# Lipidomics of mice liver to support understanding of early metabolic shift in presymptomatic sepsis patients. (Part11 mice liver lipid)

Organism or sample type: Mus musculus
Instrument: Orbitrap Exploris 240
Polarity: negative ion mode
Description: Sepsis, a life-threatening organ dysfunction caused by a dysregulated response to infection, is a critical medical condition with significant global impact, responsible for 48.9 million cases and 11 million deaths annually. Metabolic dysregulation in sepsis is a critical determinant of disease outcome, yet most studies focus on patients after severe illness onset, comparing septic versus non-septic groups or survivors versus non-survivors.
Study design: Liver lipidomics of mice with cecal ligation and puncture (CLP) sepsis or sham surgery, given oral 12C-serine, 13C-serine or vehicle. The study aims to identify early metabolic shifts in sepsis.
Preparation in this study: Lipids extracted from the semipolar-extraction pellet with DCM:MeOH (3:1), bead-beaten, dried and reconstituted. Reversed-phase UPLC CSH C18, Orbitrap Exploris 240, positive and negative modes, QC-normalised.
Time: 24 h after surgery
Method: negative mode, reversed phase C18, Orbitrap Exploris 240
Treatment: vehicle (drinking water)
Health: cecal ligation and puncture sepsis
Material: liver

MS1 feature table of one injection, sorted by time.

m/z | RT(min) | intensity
916.484 | 9.66 | 8.5e4
981.541 | 9.66 | 6.6e4
1004.458 | 9.66 | 6.6e4
536.504 | 9.67 | 1.6e5
621.521 | 9.67 | 1.2e5
203.074 | 9.67 | 1.2e5
1025.161 | 9.67 | 9.4e4
697.489 | 9.67 | 9.3e4
1183.498 | 9.67 | 8.3e4
1250.481 | 9.67 | 7.1e4
671.398 | 9.68 | 4.0e5
661.369 | 9.68 | 3.1e5
681.427 | 9.68 | 2.8e5
231.932 | 9.68 | 2.8e5
802.559 | 9.68 | 2.4e5
875.509 | 9.68 | 1.7e5
421.226 | 9.68 | 1.6e5
239.949 | 9.68 | 1.5e5
1006.538 | 9.68 | 1.5e5
1041.523 | 9.68 | 1.4e5
225.897 | 9.68 | 1.4e5
978.460 | 9.68 | 1.1e5
977.471 | 9.68 | 8.8e4
1013.090 | 9.68 | 7.8e4
344.135 | 9.68 | 6.9e4
227.495 | 9.68 | 6.9e4
925.522 | 9.69 | 1.3e5
988.568 | 9.69 | 1.1e5
522.196 | 9.69 | 8.8e4
1017.571 | 9.69 | 7.8e4
1328.048 | 9.69 | 6.8e4
203.087 | 9.70 | 2.5e5
952.513 | 9.70 | 2.3e5
1114.507 | 9.70 | 1.8e5
849.501 | 9.70 | 1.4e5
1014.090 | 9.70 | 1.0e5
1045.518 | 9.70 | 8.1e4
973.512 | 9.70 | 7.7e4
906.556 | 9.71 | 4.1e5
832.598 | 9.71 | 3.3e5
938.552 | 9.71 | 2.9e5
871.581 | 9.71 | 2.6e5
491.359 | 9.71 | 2.5e5
1086.129 | 9.71 | 2.3e5
874.500 | 9.71 | 2.0e5
1085.128 | 9.71 | 1.9e5
904.520 | 9.71 | 1.9e5
910.484 | 9.71 | 1.6e5
1054.542 | 9.71 | 1.6e5
1058.554 | 9.71 | 1.2e5
201.071 | 9.71 | 1.0e5
1057.475 | 9.71 | 9.9e4
1007.546 | 9.71 | 9.9e4
996.518 | 9.71 | 9.9e4
942.487 | 9.71 | 9.2e4
855.701 | 9.71 | 9.0e4
1005.465 | 9.71 | 7.6e4
743.139 | 9.71 | 6.7e4
994.501 | 9.73 | 1.5e5
1068.511 | 9.73 | 1.2e5
461.116 | 9.73 | 1.1e5
938.471 | 9.73 | 7.2e4
912.549 | 9.74 | 2.7e5
974.523 | 9.74 | 2.1e5
969.574 | 9.74 | 1.5e5
992.572 | 9.74 | 1.2e5
953.517 | 9.74 | 1.1e5
850.497 | 9.74 | 1.0e5
980.536 | 9.74 | 9.7e4
925.587 | 9.74 | 9.3e4
1000.523 | 9.74 | 8.3e4
893.156 | 9.74 | 8.0e4
1015.089 | 9.74 | 7.4e4
989.573 | 9.74 | 6.5e4
926.514 | 9.75 | 4.2e5
848.497 | 9.75 | 2.4e5
888.504 | 9.75 | 2.4e5
1182.495 | 9.75 | 1.4e5
872.577 | 9.75 | 1.3e5
1016.568 | 9.75 | 1.3e5
1036.559 | 9.75 | 1.0e5
935.466 | 9.75 | 7.6e4
915.553 | 9.75 | 6.7e4
1136.497 | 9.75 | 6.3e4
1053.539 | 9.76 | 3.1e5
989.488 | 9.76 | 2.5e5
936.470 | 9.76 | 1.1e5
1118.443 | 9.76 | 1.0e5
1084.554 | 9.76 | 8.9e4
853.535 | 9.76 | 8.5e4
833.600 | 9.76 | 8.1e4
961.552 | 9.76 | 7.5e4
1034.479 | 9.76 | 6.4e4
1120.524 | 9.77 | 2.0e5
1056.471 | 9.77 | 1.7e5
1050.455 | 9.77 | 1.6e5
1042.510 | 9.77 | 1.4e5
972.508 | 9.77 | 9.5e4
593.122 | 9.77 | 7.5e4
1110.498 | 9.77 | 7.2e4
